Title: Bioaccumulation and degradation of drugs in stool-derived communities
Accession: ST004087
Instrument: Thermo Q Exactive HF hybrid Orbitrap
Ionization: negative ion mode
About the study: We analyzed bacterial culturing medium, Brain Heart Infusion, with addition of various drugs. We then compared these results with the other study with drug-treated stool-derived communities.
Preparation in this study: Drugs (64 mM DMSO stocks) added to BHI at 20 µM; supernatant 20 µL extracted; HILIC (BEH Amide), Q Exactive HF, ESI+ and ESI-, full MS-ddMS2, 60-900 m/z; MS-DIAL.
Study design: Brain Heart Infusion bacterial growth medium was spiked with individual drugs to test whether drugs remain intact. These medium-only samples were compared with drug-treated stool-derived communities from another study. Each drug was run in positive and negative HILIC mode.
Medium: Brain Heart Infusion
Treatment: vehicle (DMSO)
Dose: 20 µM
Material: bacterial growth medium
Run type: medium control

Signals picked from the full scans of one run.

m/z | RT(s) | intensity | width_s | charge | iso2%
214.108 | 25 | 5.2e5 | 1 | - | -
276.124 | 25 | 5.1e5 | 2 | - | -
299.161 | 25 | 5.0e5 | 2 | - | -
173.093 | 25 | 4.7e5 | 2 | - | -
305.216 | 25 | 4.6e5 | 2 | - | -
228.160 | 25 | 4.4e5 | 1 | - | -
205.029 | 25 | 4.2e5 | 2 | - | -
255.026 | 25 | 3.7e5 | 3 | - | -
214.145 | 25 | 3.7e5 | 2 | - | -
273.017 | 25 | 3.5e5 | 5 | - | -
109.029 | 25 | 3.4e5 | 3 | - | -
262.145 | 25 | 3.4e5 | 2 | - | -
259.001 | 25 | 3.1e5 | 4 | - | -
179.035 | 25 | 3.1e5 | 3 | - | -
193.086 | 25 | 3.0e5 | 2 | - | -
178.050 | 25 | 2.9e5 | 2 | - | -
264.012 | 25 | 2.7e5 | 2 | - | -
239.015 | 25 | 2.6e5 | 3 | - | -
483.102 | 25 | 2.5e5 | 2 | - | -
157.871 | 25 | 2.3e5 | 2 | - | -
173.022 | 25 | 2.2e5 | 2 | - | -
221.024 | 25 | 2.2e5 | 2 | - | -
253.030 | 25 | 2.2e5 | 2 | - | -
171.007 | 25 | 2.2e5 | 3 | - | -
301.012 | 25 | 2.1e5 | 5 | - | -
237.035 | 25 | 2.1e5 | 3 | - | -
251.015 | 25 | 2.1e5 | 3 | - | -
226.995 | 25 | 2.1e5 | 6 | - | -
283.021 | 25 | 2.0e5 | 4 | - | -
271.021 | 25 | 2.0e5 | 4 | - | -
207.008 | 25 | 2.0e5 | 3 | - | -
236.999 | 25 | 2.0e5 | 2 | - | -
485.101 | 25 | 1.9e5 | 2 | - | -
269.006 | 25 | 1.9e5 | 3 | - | -
227.129 | 25 | 1.9e5 | 2 | - | -
315.028 | 25 | 1.8e5 | 4 | - | -
365.024 | 25 | 1.8e5 | 3 | - | -
269.140 | 25 | 1.8e5 | 2 | - | -
257.006 | 25 | 1.7e5 | 4 | - | -
204.993 | 25 | 1.7e5 | 2 | - | -
333.018 | 25 | 1.7e5 | 4 | - | -
289.012 | 25 | 1.6e5 | 6 | - | -
193.098 | 25 | 1.5e5 | 3 | - | -
224.999 | 25 | 1.5e5 | 3 | - | -
317.006 | 25 | 1.4e5 | 4 | - | -
345.038 | 25 | 1.4e5 | 2 | - | -
297.037 | 25 | 1.4e5 | 3 | - | -
351.009 | 25 | 1.4e5 | 5 | - | -
381.019 | 25 | 1.3e5 | 3 | - | -
199.097 | 25 | 1.3e5 | 3 | - | -
229.098 | 26 | 1.5e6 | 3 | - | -
144.991 | 26 | 1.3e6 | 2 | - | -
311.169 | 26 | 1.2e6 | 2 | 1 | -
325.185 | 26 | 1.2e6 | 2 | 1 | -
186.040 | 26 | 9.4e5 | 2 | - | -
277.184 | 26 | 9.2e5 | 2 | 1 | -
174.056 | 26 | 8.9e5 | 2 | - | -
79.956 | 26 | 8.5e5 | 2 | - | -
242.176 | 26 | 8.4e5 | 3 | - | -
153.022 | 26 | 8.0e5 | 2 | - | -
226.018 | 26 | 7.7e5 | 2 | - | -
249.153 | 26 | 7.7e5 | 2 | - | -
191.019 | 26 | 7.7e5 | 3 | - | -
176.998 | 26 | 7.6e5 | 2 | - | -
235.926 | 26 | 7.2e5 | 2 | - | -
217.018 | 26 | 7.2e5 | 2 | - | -
215.038 | 26 | 6.9e5 | 2 | - | -
428.186 | 26 | 6.9e5 | 2 | - | -
135.970 | 26 | 6.8e5 | 4 | - | -
153.019 | 26 | 6.6e5 | 1 | - | -
172.991 | 26 | 6.6e5 | 2 | - | -
224.935 | 26 | 5.7e5 | 2 | - | -
137.024 | 26 | 5.3e5 | 1 | - | -
201.022 | 26 | 5.2e5 | 2 | - | -
354.240 | 26 | 5.2e5 | 2 | - | -
128.996 | 26 | 5.1e5 | 2 | - | -
299.919 | 26 | 4.9e5 | 2 | - | -
92.995 | 26 | 4.9e5 | 2 | - | -
190.897 | 26 | 4.5e5 | 2 | - | -
297.153 | 26 | 4.4e5 | 2 | - | -
249.985 | 26 | 4.3e5 | 2 | - | -
339.200 | 26 | 4.1e5 | 2 | - | -
230.946 | 26 | 3.7e5 | 1 | - | -
266.964 | 26 | 3.3e5 | 2 | - | -
230.013 | 26 | 3.2e5 | 2 | - | -
329.234 | 26 | 3.1e5 | 2 | - | -
132.029 | 26 | 2.9e5 | 12 | - | -
239.997 | 26 | 2.8e5 | 2 | - | -
188.002 | 26 | 2.7e5 | 2 | - | -
293.049 | 26 | 2.4e5 | 2 | - | -
212.002 | 26 | 2.3e5 | 3 | - | -
331.023 | 26 | 2.2e5 | 2 | - | -
252.948 | 26 | 2.1e5 | 3 | - | -
219.008 | 26 | 2.1e5 | 2 | - | -
299.016 | 26 | 2.0e5 | 2 | - | -
313.032 | 26 | 2.0e5 | 3 | - | -
175.002 | 26 | 2.0e5 | 2 | - | -
247.120 | 26 | 1.9e5 | 2 | - | -
309.044 | 26 | 1.9e5 | 2 | - | -
268.130 | 26 | 1.9e5 | 2 | - | -
267.010 | 26 | 1.8e5 | 3 | - | -
259.192 | 26 | 1.8e5 | 2 | - | -
319.231 | 26 | 1.7e5 | 2 | - | -
188.071 | 26 | 1.7e5 | 4 | - | -
282.959 | 26 | 1.6e5 | 3 | - | -
349.013 | 26 | 1.6e5 | 2 | - | -
395.035 | 26 | 1.6e5 | 2 | - | -
281.025 | 26 | 1.6e5 | 3 | - | -
152.996 | 26 | 1.5e5 | 4 | - | -
165.066 | 26 | 1.5e5 | 5 | - | -
363.029 | 26 | 1.4e5 | 3 | - | -
386.172 | 26 | 1.4e5 | 2 | - | -
445.032 | 26 | 1.3e5 | 3 | - | -
295.041 | 26 | 1.3e5 | 2 | - | -
183.848 | 26 | 8.9e5 | 2 | - | -
175.061 | 26 | 6.3e5 | 3 | - | -
102.948 | 26 | 5.2e5 | 9 | - | -
185.845 | 26 | 5.2e5 | 2 | - | -
165.019 | 26 | 3.4e5 | 3 | - | -
336.859 | 26 | 2.5e5 | 2 | - | -
167.046 | 26 | 2.3e5 | 3 | - | -
144.943 | 26 | 1.6e5 | 10 | - | -
128.948 | 27 | 7.8e5 | 2 | - | -
213.070 | 27 | 7.2e5 | 6 | - | -
173.926 | 27 | 2.8e5 | 4 | - | -
136.909 | 27 | 1.7e5 | 5 | - | -
139.006 | 27 | 1.7e5 | 2 | - | -
268.109 | 27 | 1.4e5 | 2 | - | -
214.880 | 27 | 1.4e5 | 2 | - | -
181.098 | 27 | 1.3e6 | 6 | 1 | -
187.861 | 27 | 8.3e5 | 3 | - | -
130.943 | 27 | 6.1e5 | 3 | - | -
255.822 | 27 | 3.4e5 | 2 | - | -
257.819 | 27 | 3.3e5 | 2 | - | -
151.051 | 27 | 2.6e5 | 5 | - | -
99.925 | 27 | 1.6e5 | 4 | - | -
437.292 | 27 | 1.4e5 | 2 | - | -
94.994 | 28 | 1.2e6 | 4 | - | -
242.013 | 28 | 6.5e5 | 3 | - | -
189.858 | 28 | 5.9e5 | 2 | - | -
164.836 | 28 | 4.5e5 | 3 | - | -
166.087 | 28 | 4.3e5 | 2 | - | -
146.965 | 28 | 3.9e5 | 3 | - | -
129.019 | 28 | 3.2e5 | 4 | - | -
225.061 | 28 | 2.8e5 | 4 | - | -
128.959 | 28 | 2.7e5 | 5 | - | -
256.131 | 28 | 2.4e5 | 4 | - | -
248.922 | 28 | 2.3e5 | 3 | - | -
102.956 | 28 | 1.9e5 | 2 | - | -
221.903 | 28 | 1.7e5 | 6 | - | -
292.107 | 28 | 1.3e5 | 4 | - | -
160.841 | 28 | 1.4e6 | 3 | - | -
162.838 | 28 | 1.4e6 | 3 | - | -
116.928 | 28 | 1.1e6 | 5 | - | -
421.187 | 28 | 4.1e5 | 2 | 1 | -
167.931 | 28 | 3.0e5 | 2 | - | -
180.899 | 28 | 3.0e5 | 4 | - | -
140.985 | 28 | 3.0e5 | 3 | - | -
115.003 | 28 | 2.8e5 | 3 | - | -
119.946 | 28 | 1.5e5 | 2 | - | -
170.870 | 28 | 1.4e5 | 4 | - | -
182.896 | 28 | 1.4e5 | 2 | - | -
377.086 | 28 | 1.4e5 | 6 | - | -
99.044 | 28 | 1.3e5 | 2 | - | -
214.087 | 28 | 1.3e6 | 2 | 1 | -
231.089 | 28 | 1.2e6 | 4 | 1 | -
222.113 | 28 | 5.5e5 | 2 | - | -
215.033 | 28 | 4.0e5 | 5 | - | -
256.192 | 28 | 3.4e5 | 2 | - | -
198.150 | 28 | 3.4e5 | 2 | - | -
204.027 | 28 | 2.3e5 | 2 | - | -
240.911 | 28 | 2.2e5 | 3 | - | -
134.864 | 28 | 1.5e5 | 8 | - | -
92.050 | 28 | 1.4e5 | 2 | - | -
116.071 | 29 | 1.4e6 | 2 | 1 | -
208.098 | 29 | 1.2e6 | 3 | 1 | -
173.081 | 29 | 1.1e6 | 2 | - | -
255.129 | 29 | 9.8e5 | 4 | - | -
172.080 | 29 | 9.5e5 | 2 | - | -
184.134 | 29 | 8.3e5 | 2 | - | -
189.040 | 29 | 4.9e5 | 3 | - | -
198.059 | 29 | 3.6e5 | 2 | - | -
152.071 | 29 | 2.1e5 | 3 | - | -
194.045 | 29 | 2.0e5 | 10 | - | -
137.035 | 29 | 1.8e5 | 10 | - | -
274.109 | 29 | 1.7e5 | 3 | - | -
217.030 | 29 | 1.5e5 | 5 | - | -
117.928 | 29 | 1.3e5 | 4 | - | -
159.102 | 29 | 1.3e6 | 3 | 1 | -
138.055 | 29 | 1.2e6 | 2 | - | -
313.177 | 29 | 1.0e6 | 2 | 1 | -
228.160 | 29 | 9.6e5 | 2 | - | -
276.124 | 29 | 7.9e5 | 2 | 1 | -
260.097 | 29 | 5.4e5 | 2 | - | -
112.040 | 29 | 4.4e5 | 2 | - | -
194.082 | 29 | 4.4e5 | 3 | - | -
158.064 | 29 | 3.7e5 | 2 | - | -
170.118 | 29 | 3.5e5 | 2 | - | -
262.109 | 29 | 3.3e5 | 3 | - | -
171.066 | 29 | 2.3e5 | 3 | - | -
284.114 | 29 | 1.8e5 | 2 | - | -
352.224 | 29 | 1.5e5 | 2 | - | -
335.138 | 29 | 1.4e5 | 2 | - | -
268.080 | 30 | 1.1e6 | 3 | - | -
226.108 | 30 | 8.2e5 | 3 | 1 | -
115.039 | 30 | 4.9e5 | 3 | - | -
258.052 | 30 | 3.2e5 | 2 | - | -
206.064 | 30 | 2.8e5 | 2 | - | -
256.098 | 30 | 2.7e5 | 2 | - | -
380.157 | 30 | 2.3e5 | 3 | - | -
325.966 | 30 | 2.1e5 | 3 | - | -
285.071 | 30 | 2.1e5 | 2 | - | -
169.050 | 30 | 2.0e5 | 2 | - | -
186.041 | 30 | 2.0e5 | 3 | - | -
266.140 | 30 | 1.6e5 | 2 | - | -
306.036 | 30 | 1.6e5 | 3 | - | -
255.088 | 30 | 1.5e5 | 2 | - | -
201.090 | 30 | 1.3e5 | 3 | - | -
327.963 | 30 | 1.3e5 | 2 | - | -
214.145 | 30 | 1.1e6 | 2 | 1 | -
401.193 | 30 | 7.5e5 | 3 | 1 | -
341.021 | 30 | 5.9e5 | 3 | 1 | -
283.076 | 30 | 4.8e5 | 3 | - | -
128.107 | 30 | 4.0e5 | 3 | - | -
300.018 | 30 | 4.0e5 | 3 | - | -
182.118 | 30 | 3.4e5 | 3 | - | -
242.082 | 30 | 2.8e5 | 3 | - | -
423.175 | 30 | 2.7e5 | 2 | - | -
154.050 | 30 | 2.2e5 | 6 | - | -
500.262 | 30 | 2.1e5 | 2 | - | -
157.086 | 30 | 1.9e5 | 3 | - | -
325.176 | 30 | 1.8e5 | 3 | - | -
233.043 | 30 | 1.5e5 | 3 | - | -
239.140 | 30 | 1.3e6 | 4 | 1 | -
145.086 | 30 | 5.9e5 | 3 | - | -
212.093 | 30 | 5.6e5 | 4 | - | -
130.032 | 30 | 3.0e5 | 4 | - | -
387.178 | 30 | 2.5e5 | 3 | - | -
248.093 | 30 | 2.3e5 | 4 | - | -
332.135 | 30 | 2.2e5 | 2 | - | -
168.102 | 30 | 2.1e5 | 6 | - | -
347.161 | 30 | 2.0e5 | 3 | - | -
353.101 | 30 | 1.9e5 | 2 | - | -
125.060 | 30 | 1.7e5 | 2 | - | -
336.068 | 30 | 1.6e5 | 2 | - | -
301.031 | 30 | 1.6e5 | 9 | - | -
314.086 | 30 | 1.6e5 | 2 | - | -
212.002 | 30 | 1.5e5 | 2 | - | -
413.155 | 30 | 1.5e5 | 3 | - | -
295.015 | 30 | 1.4e5 | 3 | - | -
162.055 | 31 | 9.2e5 | 7 | - | -
401.230 | 31 | 8.1e5 | 2 | - | -
262.145 | 31 | 7.5e5 | 3 | 1 | -
190.087 | 31 | 7.1e5 | 5 | 1 | -
153.022 | 31 | 5.1e5 | 2 | - | -
178.050 | 31 | 3.4e5 | 5 | - | -
314.122 | 31 | 3.2e5 | 2 | - | -
239.997 | 31 | 2.7e5 | 2 | - | -
268.117 | 31 | 2.4e5 | 3 | - | -
236.106 | 31 | 2.0e5 | 3 | - | -
435.214 | 31 | 1.8e5 | 2 | - | -
237.124 | 31 | 1.7e5 | 5 | - | -
179.001 | 31 | 1.7e5 | 2 | - | -
210.113 | 31 | 1.5e5 | 7 | - | -
341.135 | 31 | 1.3e5 | 3 | - | -
172.061 | 31 | 1.1e6 | 2 | - | -
387.214 | 31 | 2.7e5 | 2 | - | -
248.129 | 31 | 2.7e5 | 3 | - | -
269.060 | 31 | 2.4e5 | 3 | - | -
256.119 | 31 | 2.1e5 | 3 | - | -
331.133 | 31 | 1.7e5 | 3 | - | -
181.061 | 31 | 1.7e5 | 5 | - | -
179.071 | 31 | 1.6e5 | 5 | - | -
327.006 | 31 | 1.5e5 | 5 | - | -
343.049 | 32 | 1.0e6 | 2 | - | -
285.146 | 32 | 8.0e5 | 5 | 1 | -
197.045 | 32 | 6.8e5 | 7 | - | -
157.050 | 32 | 5.9e5 | 3 | - | -
255.171 | 32 | 5.7e5 | 5 | - | -
244.098 | 32 | 5.1e5 | 5 | 1 | -
199.058 | 32 | 4.9e5 | 3 | - | -
370.068 | 32 | 4.3e5 | 2 | - | -
435.032 | 32 | 4.1e5 | 3 | - | -
194.996 | 32 | 3.9e5 | 2 | - | -
259.192 | 32 | 3.8e5 | 2 | - | -
230.996 | 32 | 3.5e5 | 4 | - | -
345.047 | 32 | 3.3e5 | 2 | - | -
201.113 | 32 | 2.9e5 | 3 | - | -
119.975 | 32 | 2.5e5 | 2 | - | -
292.119 | 32 | 2.4e5 | 6 | - | -
232.101 | 32 | 2.3e5 | 3 | - | -
267.135 | 32 | 2.3e5 | 4 | - | -
231.160 | 32 | 2.2e5 | 3 | - | -
254.103 | 32 | 2.1e5 | 7 | - | -
269.187 | 32 | 2.1e5 | 4 | - | -
213.994 | 32 | 1.8e5 | 3 | - | -
79.956 | 32 | 1.8e5 | 2 | - | -
246.117 | 32 | 1.7e5 | 3 | - | -
272.114 | 32 | 1.6e5 | 3 | - | -
250.120 | 32 | 1.6e5 | 3 | - | -
349.013 | 32 | 1.4e5 | 16 | - | -
184.061 | 32 | 1.3e5 | 5 | - | -
127.039 | 32 | 1.4e6 | 3 | 1 | -
187.097 | 32 | 1.4e6 | 2 | - | -
225.124 | 32 | 8.0e5 | 5 | 1 | -
354.240 | 32 | 8.0e5 | 3 | 1 | -
93.034 | 32 | 3.9e5 | 4 | - | -
391.034 | 32 | 3.6e5 | 2 | - | -
143.034 | 32 | 3.3e5 | 4 | - | -
253.002 | 32 | 3.3e5 | 2 | - | -
388.224 | 32 | 1.8e5 | 3 | - | -
223.109 | 32 | 1.8e5 | 7 | - | -
127.952 | 32 | 1.4e5 | 2 | - | -
491.182 | 32 | 1.3e5 | 2 | - | -
129.018 | 33 | 1.1e6 | 2 | 1 | -
271.130 | 33 | 8.8e5 | 6 | 1 | 31
110.024 | 33 | 6.1e5 | 2 | - | -
224.093 | 33 | 4.9e5 | 6 | - | -
152.035 | 33 | 4.9e5 | 2 | - | -
214.072 | 33 | 4.8e5 | 6 | - | -
283.130 | 33 | 4.4e5 | 6 | - | -
177.040 | 33 | 4.1e5 | 5 | - | -
269.114 | 33 | 3.2e5 | 7 | - | -
297.145 | 33 | 2.9e5 | 4 | - | -
209.004 | 33 | 2.8e5 | 18 | - | -
253.119 | 33 | 2.8e5 | 3 | - | -
396.214 | 33 | 2.3e5 | 3 | - | -
464.163 | 33 | 1.8e5 | 2 | - | -
272.000 | 33 | 1.8e5 | 3 | - | -
157.067 | 33 | 1.8e5 | 3 | - | -
203.073 | 33 | 1.7e5 | 2 | - | -
466.160 | 33 | 1.6e5 | 3 | - | -
341.208 | 33 | 1.5e5 | 2 | - | -
302.140 | 33 | 1.5e5 | 5 | - | -
290.104 | 33 | 1.5e5 | 7 | - | -
196.097 | 33 | 1.4e5 | 8 | - | -
352.188 | 33 | 1.4e5 | 4 | - | -
114.092 | 33 | 1.4e5 | 6 | - | -
238.108 | 33 | 1.3e6 | 5 | 1 | -
115.003 | 33 | 1.2e6 | 1 | - | -
512.148 | 33 | 4.9e5 | 2 | - | -
355.128 | 33 | 3.5e5 | 4 | - | -
329.233 | 33 | 3.5e5 | 2 | - | -
188.897 | 33 | 3.2e5 | 2 | - | -
358.166 | 33 | 2.7e5 | 6 | - | -
340.224 | 33 | 2.7e5 | 5 | - | -
241.156 | 33 | 2.6e5 | 7 | - | -
299.198 | 33 | 2.4e5 | 2 | - | -
164.986 | 33 | 2.2e5 | 6 | - | -
182.045 | 33 | 2.0e5 | 4 | - | -
202.929 | 33 | 1.8e5 | 2 | - | -
203.129 | 33 | 1.7e5 | 2 | - | -
355.091 | 33 | 1.6e5 | 3 | - | -
139.006 | 33 | 1.6e5 | 3 | - | -
242.103 | 33 | 1.5e5 | 8 | - | -
230.140 | 33 | 1.4e5 | 4 | - | -
369.107 | 33 | 1.4e5 | 3 | - | -
126.019 | 33 | 7.6e5 | 2 | - | -
124.040 | 33 | 4.0e5 | 5 | - | -
309.146 | 33 | 3.1e5 | 3 | - | -
190.894 | 33 | 1.9e5 | 2 | - | -
322.177 | 33 | 1.8e5 | 5 | - | -
396.251 | 33 | 1.5e5 | 3 | - | -
188.986 | 33 | 1.4e5 | 4 | - | -
266.016 | 33 | 1.3e5 | 3 | - | -
242.013 | 34 | 6.7e5 | 3 | - | -
330.135 | 34 | 5.2e5 | 2 | - | -
339.156 | 34 | 2.3e5 | 6 | - | -
143.071 | 34 | 2.3e5 | 8 | - | -
399.176 | 34 | 1.3e5 | 3 | - | -
245.094 | 34 | 1.3e5 | 2 | - | -
95.024 | 34 | 8.1e5 | 4 | - | -
285.182 | 34 | 8.1e5 | 3 | 1 | -
182.009 | 34 | 6.6e5 | 5 | - | -
173.081 | 34 | 6.3e5 | 5 | - | -
250.109 | 34 | 4.0e5 | 3 | - | -
421.187 | 34 | 3.6e5 | 2 | - | -
309.125 | 34 | 2.3e5 | 3 | - | -
437.291 | 34 | 2.0e5 | 3 | - | -
315.099 | 34 | 1.8e5 | 11 | - | -
385.160 | 34 | 1.6e5 | 6 | - | -
94.029 | 34 | 1.5e5 | 9 | - | -
109.040 | 34 | 1.4e5 | 5 | - | -
61.987 | 35 | 9.1e5 | 2 | - | -
228.124 | 35 | 8.3e5 | 4 | 1 | -
153.030 | 35 | 7.9e5 | 2 | - | -
167.034 | 35 | 7.5e5 | 4 | - | -
216.980 | 35 | 5.8e5 | 4 | - | -
185.042 | 35 | 4.0e5 | 4 | - | -
275.140 | 35 | 3.4e5 | 5 | 1 | -
273.088 | 35 | 3.3e5 | 6 | - | -
138.019 | 35 | 2.8e5 | 8 | - | -
341.112 | 35 | 2.5e5 | 3 | - | -
249.007 | 35 | 2.4e5 | 2 | - | -
329.172 | 35 | 1.6e5 | 6 | - | -
208.061 | 35 | 1.6e5 | 5 | - | -
252.948 | 35 | 1.3e5 | 6 | - | -
271.167 | 35 | 9.4e5 | 6 | 1 | -
205.073 | 35 | 4.0e5 | 4 | - | -
174.059 | 35 | 3.8e5 | 7 | - | -
